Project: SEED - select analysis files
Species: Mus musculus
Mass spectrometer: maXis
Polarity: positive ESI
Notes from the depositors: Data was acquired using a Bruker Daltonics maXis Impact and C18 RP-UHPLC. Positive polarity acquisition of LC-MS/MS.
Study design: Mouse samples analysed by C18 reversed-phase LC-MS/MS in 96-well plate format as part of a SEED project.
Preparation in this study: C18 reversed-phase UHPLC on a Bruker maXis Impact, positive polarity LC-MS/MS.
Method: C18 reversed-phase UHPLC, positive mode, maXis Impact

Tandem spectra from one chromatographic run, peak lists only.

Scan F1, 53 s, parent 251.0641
peak_list = {84.083: 6, 98.976: 4, 119.035: 7, 136.063: 36, 137.046: 100, 138.051: 4, 150.057: 4, 162.078: 7, 188.053: 4, 197.022: 4, 198.931: 12, 216.943: 17, 232.089: 7, 234.952: 48, 235.956: 7}

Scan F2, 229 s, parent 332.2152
peak_list = {70.067: 6, 86.098: 55, 97.065: 5, 110.073: 41, 143.118: 6, 145.029: 32, 149.060: 9, 156.079: 100, 157.079: 8, 157.136: 13, 173.130: 9, 177.056: 24, 179.032: 6, 204.996: 6, 205.966: 6, 223.005: 6, 233.015: 9, 235.121: 23, 251.021: 10, 253.130: 34, 254.135: 6, 287.042: 8}

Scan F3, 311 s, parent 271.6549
peak_list = {95.086: 6, 105.070: 5, 118.042: 9, 136.018: 7, 159.117: 5, 170.071: 7, 181.062: 8, 197.064: 21, 198.067: 8, 213.095: 21, 215.122: 5, 224.124: 5, 225.054: 5, 226.063: 36, 227.064: 9, 237.055: 20, 238.065: 7, 253.050: 22, 254.059: 38, 255.063: 9, 269.082: 100, 270.085: 46}

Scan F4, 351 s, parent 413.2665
peak_list = {107.086: 5, 133.105: 5, 135.117: 6, 145.104: 7, 147.117: 7, 159.117: 4, 161.135: 5, 215.181: 4, 220.095: 4, 287.031: 5, 291.065: 5, 319.061: 5, 323.094: 8, 351.095: 8, 351.186: 4, 357.283: 11, 368.890: 4, 370.885: 4, 397.308: 6, 411.247: 4, 411.295: 5, 413.266: 100}

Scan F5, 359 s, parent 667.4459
peak_list = {213.080: 1, 231.090: 1, 335.190: 6, 336.194: 1, 337.235: 1, 351.185: 1, 353.201: 100, 354.204: 20, 355.205: 3, 357.195: 1, 369.198: 1, 371.211: 48, 372.215: 10, 373.217: 1, 667.444: 1}

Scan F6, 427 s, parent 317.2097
peak_list = {81.035: 36, 95.086: 60, 107.086: 70, 109.102: 37, 119.085: 38, 121.104: 100, 123.081: 49, 133.103: 41, 147.116: 44, 187.067: 39, 225.079: 62, 225.162: 66, 243.092: 39, 261.102: 66}

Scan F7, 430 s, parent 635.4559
peak_list = {226.073: 1, 261.101: 4, 317.203: 1, 319.196: 5, 333.174: 3, 334.179: 3, 337.205: 94, 338.209: 20, 339.203: 4, 341.194: 2, 351.185: 2, 352.190: 3, 353.182: 2, 355.145: 2, 355.217: 100, 356.219: 22, 357.215: 2, 359.215: 2, 370.197: 2, 373.227: 2, 632.430: 2, 635.455: 6}

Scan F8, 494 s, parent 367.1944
peak_list = {97.970: 5, 210.058: 5, 299.190: 10, 317.198: 14, 367.196: 100}

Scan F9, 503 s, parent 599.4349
peak_list = {279.233: 1, 319.196: 51, 320.199: 10, 321.198: 1, 337.133: 2, 337.206: 100, 338.209: 23, 339.207: 3, 341.199: 2, 355.215: 7, 356.222: 2}

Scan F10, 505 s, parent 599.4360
peak_list = {147.123: 1, 165.127: 1, 261.219: 1, 279.234: 6, 280.236: 1, 297.244: 1, 309.279: 2, 319.195: 52, 320.199: 9, 325.214: 1, 337.085: 1, 337.122: 1, 337.206: 100, 338.209: 20, 339.207: 3, 341.200: 1, 355.217: 8, 356.219: 2}

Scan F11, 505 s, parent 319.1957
peak_list = {137.027: 10, 205.075: 7, 239.096: 7, 257.108: 9, 319.195: 100}

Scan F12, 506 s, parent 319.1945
peak_list = {97.102: 10, 128.987: 12, 227.137: 9, 319.193: 100}

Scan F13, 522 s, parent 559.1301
peak_list = {223.064: 11, 224.065: 8, 225.044: 6, 225.062: 8, 226.054: 4, 266.999: 4, 269.001: 4, 281.047: 4, 283.050: 6, 299.067: 9, 301.062: 5, 355.072: 8, 356.071: 6, 357.070: 10, 358.069: 7, 559.132: 100}

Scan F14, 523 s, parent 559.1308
peak_list = {73.051: 5, 223.065: 16, 224.061: 6, 225.060: 10, 226.049: 7, 227.038: 6, 269.002: 6, 283.051: 7, 285.005: 7, 286.014: 4, 287.005: 5, 299.056: 6, 301.059: 6, 356.066: 7, 357.073: 16, 559.130: 100}

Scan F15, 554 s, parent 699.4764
peak_list = {117.092: 9, 175.136: 6, 699.475: 100}

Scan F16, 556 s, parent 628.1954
peak_list = {73.048: 8, 149.047: 7, 167.057: 6, 223.065: 57, 224.066: 14, 225.046: 14, 266.999: 17, 281.050: 21, 285.010: 45, 286.008: 9, 297.082: 7, 299.062: 48, 300.064: 10, 301.057: 7, 341.017: 10, 355.071: 100, 356.071: 33, 357.067: 18, 359.029: 22, 371.100: 22, 372.102: 8, 429.087: 8}

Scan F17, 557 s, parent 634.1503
peak_list = {73.050: 6, 184.888: 6, 223.064: 14, 224.066: 9, 225.044: 11, 284.043: 6, 285.011: 8, 287.014: 17, 299.062: 12, 300.064: 6, 301.061: 16, 355.068: 7, 356.073: 8, 357.068: 12, 358.066: 17, 359.070: 8, 361.030: 7, 372.102: 6, 373.092: 8, 634.151: 100}

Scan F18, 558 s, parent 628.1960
peak_list = {73.049: 12, 207.033: 7, 223.064: 55, 224.064: 13, 225.045: 27, 266.997: 11, 281.052: 17, 285.010: 49, 286.010: 8, 287.010: 6, 297.082: 8, 299.063: 41, 300.066: 10, 355.070: 100, 356.071: 35, 357.068: 23, 359.029: 21, 360.026: 9, 371.101: 19, 372.099: 8, 373.088: 7, 429.094: 9}

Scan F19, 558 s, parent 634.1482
peak_list = {223.063: 11, 224.063: 11, 225.060: 10, 226.954: 13, 285.012: 11, 288.010: 9, 301.063: 16, 356.072: 20, 357.068: 18, 358.074: 20, 361.025: 9, 432.085: 9, 634.148: 100}

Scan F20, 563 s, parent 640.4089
peak_list = {87.046: 11, 283.266: 5, 640.412: 100}

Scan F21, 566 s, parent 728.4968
peak_list = {117.093: 10, 175.134: 4, 186.127: 7, 447.298: 4, 679.464: 4, 728.498: 100}

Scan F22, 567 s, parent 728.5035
peak_list = {115.077: 4, 117.093: 4, 175.132: 4, 505.338: 5, 728.498: 100}

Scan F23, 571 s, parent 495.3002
peak_list = {158.967: 5, 495.302: 100}

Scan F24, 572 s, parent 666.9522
peak_list = {87.045: 100, 145.085: 20, 203.125: 34, 646.433: 47, 646.938: 46}

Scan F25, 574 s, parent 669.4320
peak_list = {87.046: 20, 203.130: 6, 226.955: 6, 646.431: 5, 646.942: 6, 669.433: 100}

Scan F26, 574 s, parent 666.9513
peak_list = {87.046: 100, 203.128: 62, 646.423: 57, 647.432: 55, 664.443: 50}

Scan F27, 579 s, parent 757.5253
peak_list = {117.089: 4, 175.133: 7, 186.126: 4, 233.176: 4, 371.237: 3, 447.297: 3, 563.386: 5, 679.460: 6, 757.519: 100}

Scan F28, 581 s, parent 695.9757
peak_list = {87.045: 100, 88.051: 22, 117.089: 29, 675.446: 23, 675.951: 19, 694.456: 19}

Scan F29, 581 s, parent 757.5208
peak_list = {117.092: 5, 186.122: 3, 291.212: 3, 371.243: 3, 389.258: 3, 447.299: 3, 448.302: 3, 505.330: 3, 563.375: 3, 757.518: 100}

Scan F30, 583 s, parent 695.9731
peak_list = {87.044: 100, 203.130: 31, 226.951: 21, 675.441: 28, 675.952: 23}

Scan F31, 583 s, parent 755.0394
peak_list = {117.094: 65, 157.105: 67, 175.135: 81, 186.123: 71, 447.301: 75, 505.336: 100, 561.364: 60, 563.374: 60, 679.466: 77}

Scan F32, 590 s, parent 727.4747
peak_list = {87.045: 24, 200.123: 3, 417.246: 4, 704.482: 4, 704.975: 6, 724.813: 6, 725.154: 11, 725.487: 13, 725.830: 9, 727.472: 100}

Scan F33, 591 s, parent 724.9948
peak_list = {87.045: 100, 88.050: 29, 203.127: 45, 704.468: 23, 721.465: 19}

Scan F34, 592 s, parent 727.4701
peak_list = {87.045: 14, 200.122: 3, 203.132: 4, 261.165: 4, 341.195: 3, 399.233: 3, 457.274: 5, 704.489: 2, 704.970: 3, 724.810: 5, 725.145: 6, 725.492: 8, 725.821: 4, 727.472: 100}

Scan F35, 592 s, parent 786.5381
peak_list = {99.083: 3, 115.076: 3, 117.092: 4, 157.121: 2, 175.130: 5, 186.124: 7, 233.177: 3, 331.210: 3, 389.252: 5, 429.280: 3, 447.290: 6, 505.333: 5, 563.374: 5, 621.416: 5, 679.465: 4, 680.477: 3, 737.491: 4, 783.545: 17, 783.883: 22, 784.210: 15, 784.532: 9, 786.541: 100}

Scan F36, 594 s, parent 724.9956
peak_list = {87.046: 100, 203.130: 34, 261.169: 22, 417.252: 18, 475.281: 21, 704.968: 17}

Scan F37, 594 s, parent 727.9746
peak_list = {87.045: 15, 704.464: 5, 704.983: 4, 724.809: 8, 725.151: 13, 725.487: 19, 725.835: 6, 726.164: 8, 727.973: 100}

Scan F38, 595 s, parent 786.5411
peak_list = {99.081: 3, 117.091: 6, 157.103: 5, 175.136: 4, 186.126: 4, 233.176: 3, 244.165: 2, 331.217: 5, 389.252: 5, 447.290: 4, 505.329: 3, 563.374: 7, 621.408: 7, 679.470: 2, 680.467: 2, 737.497: 4, 783.541: 17, 783.871: 25, 784.214: 17, 784.539: 8, 784.874: 7, 786.541: 100}

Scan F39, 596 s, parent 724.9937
peak_list = {87.046: 100, 203.126: 26, 722.475: 33}

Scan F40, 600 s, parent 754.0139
peak_list = {87.046: 100, 200.126: 17, 203.129: 20, 751.494: 17}

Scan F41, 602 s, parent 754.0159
peak_list = {87.046: 100, 117.092: 9, 203.129: 14, 229.134: 12, 233.176: 11, 261.171: 15, 733.487: 14, 733.990: 11}

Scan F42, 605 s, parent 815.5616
peak_list = {99.082: 2, 117.091: 10, 157.108: 5, 175.136: 7, 186.125: 6, 233.174: 4, 313.201: 2, 389.249: 5, 429.287: 3, 447.295: 8, 505.337: 5, 506.334: 3, 563.377: 7, 564.396: 2, 621.418: 6, 622.419: 3, 679.459: 5, 680.462: 2, 737.501: 4, 738.506: 2, 795.542: 2, 815.562: 100}

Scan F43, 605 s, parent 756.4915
peak_list = {87.046: 6, 200.124: 4, 476.300: 4, 733.496: 4, 756.497: 100}

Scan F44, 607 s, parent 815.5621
peak_list = {115.075: 2, 117.092: 6, 157.106: 6, 175.135: 5, 186.125: 2, 233.177: 3, 234.179: 3, 331.211: 3, 389.250: 7, 390.259: 3, 447.294: 5, 503.321: 2, 505.336: 5, 563.374: 5, 564.370: 2, 621.419: 5, 679.462: 4, 680.462: 3, 737.511: 5, 738.500: 2, 795.541: 3, 815.561: 100}

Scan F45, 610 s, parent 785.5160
peak_list = {87.046: 12, 145.086: 3, 175.134: 3, 200.122: 3, 203.129: 6, 244.163: 2, 313.197: 2, 399.232: 2, 409.269: 3, 409.768: 3, 496.325: 2, 783.193: 5, 783.542: 25, 783.792: 2, 783.877: 26, 785.515: 100}

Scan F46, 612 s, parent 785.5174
peak_list = {87.046: 14, 200.120: 4, 203.129: 3, 206.140: 2, 229.144: 2, 261.174: 4, 319.215: 2, 438.284: 4, 496.327: 3, 525.850: 3, 554.384: 2, 563.384: 2, 679.452: 2, 765.514: 2, 783.189: 3, 783.544: 20, 783.874: 26, 785.517: 100}

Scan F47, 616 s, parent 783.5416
peak_list = {87.045: 100, 200.126: 24, 203.133: 25, 389.258: 19, 447.287: 18, 467.308: 29, 496.333: 22, 525.346: 18, 679.478: 23, 737.488: 22, 781.176: 40, 783.540: 98}

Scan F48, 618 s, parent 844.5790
peak_list = {99.081: 2, 117.092: 4, 157.102: 3, 157.123: 3, 175.134: 6, 186.123: 7, 233.177: 3, 331.212: 2, 371.241: 3, 389.253: 4, 447.292: 9, 448.295: 3, 505.334: 4, 563.371: 9, 621.415: 5, 679.461: 4, 680.456: 3, 737.505: 4, 795.530: 2, 841.574: 3, 841.918: 4, 844.584: 100}

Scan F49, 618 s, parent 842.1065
peak_list = {81.034: 24, 117.092: 85, 157.107: 43, 175.133: 100, 186.126: 50, 215.146: 48, 233.176: 56, 291.216: 25, 313.199: 26, 331.214: 26, 371.239: 30, 389.249: 79, 438.290: 33, 447.292: 59, 505.334: 79, 563.372: 47, 564.372: 34, 621.422: 71, 679.462: 75, 680.470: 26, 737.500: 60, 795.543: 24}

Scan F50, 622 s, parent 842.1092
peak_list = {99.079: 35, 117.092: 68, 175.136: 100, 186.127: 34, 215.146: 39, 233.176: 44, 244.170: 26, 331.212: 27, 389.247: 67, 447.289: 43, 448.298: 26, 505.339: 95, 506.340: 25, 563.373: 48, 564.382: 25, 621.407: 50, 679.455: 45, 680.464: 31, 737.509: 51, 793.537: 23, 795.544: 30, 796.531: 27}

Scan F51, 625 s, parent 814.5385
peak_list = {87.046: 22, 200.120: 4, 203.127: 6, 649.421: 3, 765.484: 3, 792.038: 4, 814.537: 100}

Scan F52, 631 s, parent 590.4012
peak_list = {90.978: 2, 158.965: 3, 310.311: 2, 389.261: 2, 447.301: 5, 505.347: 3, 587.422: 3, 587.550: 100, 588.408: 4, 588.554: 38, 588.898: 3, 590.402: 59}

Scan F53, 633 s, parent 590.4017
peak_list = {90.979: 3, 158.965: 5, 184.887: 2, 216.922: 5, 331.208: 2, 380.248: 2, 389.253: 3, 447.291: 5, 467.308: 4, 563.372: 8, 564.372: 2, 587.418: 4, 587.549: 100, 588.399: 4, 588.552: 56, 590.401: 88}

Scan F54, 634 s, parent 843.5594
peak_list = {87.044: 17, 200.123: 5, 203.128: 4, 229.144: 5, 841.103: 4, 841.577: 15, 841.921: 10, 843.557: 100}

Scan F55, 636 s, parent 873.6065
peak_list = {87.047: 3, 99.081: 3, 117.091: 6, 157.121: 3, 175.132: 4, 206.139: 2, 215.144: 2, 226.947: 3, 233.175: 3, 389.250: 4, 447.293: 4, 448.292: 3, 505.324: 3, 563.374: 5, 621.423: 6, 679.458: 4, 737.516: 2, 738.517: 2, 795.540: 4, 853.588: 3, 871.116: 2, 873.603: 100}

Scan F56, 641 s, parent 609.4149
peak_list = {158.965: 9, 313.190: 3, 344.811: 3, 380.247: 3, 447.290: 3, 563.375: 5, 609.412: 100}

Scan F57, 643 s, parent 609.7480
peak_list = {117.092: 3, 175.131: 2, 226.954: 2, 233.175: 2, 371.241: 3, 380.249: 3, 389.247: 4, 438.285: 4, 438.792: 2, 447.281: 3, 448.299: 2, 452.799: 2, 467.312: 2, 505.331: 4, 563.368: 3, 583.400: 2, 609.749: 100}

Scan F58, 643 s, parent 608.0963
peak_list = {90.978: 36, 186.128: 33, 380.244: 44, 389.250: 44, 390.253: 30, 409.262: 42, 438.292: 48, 447.290: 100, 467.316: 56, 505.329: 88, 506.333: 49, 563.378: 60, 605.408: 56}

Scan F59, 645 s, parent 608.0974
peak_list = {117.092: 64, 157.105: 27, 158.963: 33, 184.894: 24, 186.123: 33, 216.923: 34, 270.975: 23, 313.691: 23, 331.207: 37, 351.226: 23, 371.241: 33, 380.249: 45, 389.249: 62, 409.270: 82, 438.290: 68, 447.300: 100, 467.305: 37, 467.812: 26, 505.334: 68, 563.376: 60, 604.406: 23, 605.414: 34}

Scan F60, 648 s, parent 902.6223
peak_list = {99.078: 3, 117.094: 6, 157.124: 5, 158.962: 3, 175.134: 5, 186.127: 5, 215.147: 3, 226.952: 3, 233.176: 6, 244.169: 3, 429.283: 3, 447.298: 3, 505.336: 7, 506.344: 3, 563.379: 7, 621.416: 8, 679.454: 3, 680.452: 3, 737.506: 6, 795.546: 5, 853.589: 3, 902.625: 100}

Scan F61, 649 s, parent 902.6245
peak_list = {81.033: 4, 117.093: 3, 157.103: 4, 157.123: 4, 175.135: 6, 215.148: 4, 226.952: 9, 233.176: 3, 331.211: 3, 389.246: 3, 447.289: 9, 505.332: 6, 563.374: 7, 621.427: 9, 679.466: 6, 737.508: 5, 738.500: 3, 795.543: 6, 796.557: 3, 853.592: 4, 900.628: 5, 902.621: 100}

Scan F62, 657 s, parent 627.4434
peak_list = {81.033: 34, 90.979: 35, 117.091: 91, 158.962: 34, 175.136: 37, 226.950: 91, 233.175: 44, 313.199: 45, 371.235: 35, 380.249: 35, 389.252: 80, 409.265: 60, 438.290: 56, 447.293: 100, 467.311: 58, 467.808: 38, 496.333: 59, 505.336: 80, 525.345: 41, 563.376: 97, 621.420: 83, 624.036: 91}

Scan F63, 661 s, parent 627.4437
peak_list = {117.091: 36, 158.965: 49, 226.949: 52, 233.173: 35, 313.203: 55, 351.224: 31, 380.243: 42, 380.750: 42, 389.253: 73, 409.268: 65, 438.290: 79, 438.793: 26, 447.289: 100, 467.309: 54, 467.815: 33, 505.336: 75, 506.335: 32, 563.375: 45, 564.375: 28, 621.420: 85, 622.421: 35, 624.032: 53}
